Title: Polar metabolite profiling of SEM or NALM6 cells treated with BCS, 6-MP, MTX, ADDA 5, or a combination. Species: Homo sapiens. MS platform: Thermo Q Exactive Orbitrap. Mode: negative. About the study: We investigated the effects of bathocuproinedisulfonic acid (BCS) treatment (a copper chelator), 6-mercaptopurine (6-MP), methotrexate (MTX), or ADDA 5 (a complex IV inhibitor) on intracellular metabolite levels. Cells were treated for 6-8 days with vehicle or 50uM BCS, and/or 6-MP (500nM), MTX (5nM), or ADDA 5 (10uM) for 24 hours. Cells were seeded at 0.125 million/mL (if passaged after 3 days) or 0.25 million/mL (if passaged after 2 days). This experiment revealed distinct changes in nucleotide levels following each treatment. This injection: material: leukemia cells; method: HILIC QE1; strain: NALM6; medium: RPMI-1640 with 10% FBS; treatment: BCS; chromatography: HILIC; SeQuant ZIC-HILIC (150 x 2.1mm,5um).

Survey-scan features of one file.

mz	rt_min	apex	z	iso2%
272.884	16.39	4.4e5	-	-
382.966	16.39	3.8e5	1	-
363.978	16.47	1.4e6	1	8
335.017	16.47	1.3e6	-	-
410.961	16.47	5.1e5	-	-
232.925	16.47	4.8e5	-	-
80.965	16.50	8.5e5	-	-
194.906	16.66	1.9e6	-	-
116.929	16.66	1.1e6	-	-
425.972	16.66	1.0e6	1	-
88.004	16.66	9.3e5	-	-
401.960	16.66	8.7e5	1	-
272.884	16.66	4.2e5	-	-
158.976	16.69	3.6e5	-	-
88.004	17.02	7.5e5	-	-
129.020	17.13	2.6e6	-	-
194.906	17.13	2.5e6	-	-
138.020	17.13	2.4e6	-	-
88.988	17.13	1.7e6	1	-
116.929	17.13	1.5e6	-	-
127.004	17.13	1.4e6	-	-
80.965	17.13	1.2e6	-	-
170.010	17.13	1.0e6	1	-
88.004	17.13	1.0e6	-	-
99.009	17.13	9.9e5	-	-
117.019	17.13	9.4e5	-	-
272.884	17.13	5.7e5	-	-
154.948	17.13	5.2e5	-	-
251.016	17.13	4.7e5	-	-
191.020	17.13	4.6e5	-	-
129.020	17.24	2.8e6	-	-
127.004	17.24	1.5e6	-	-
88.004	17.24	1.1e6	-	-
226.018	17.24	3.9e5	-	-
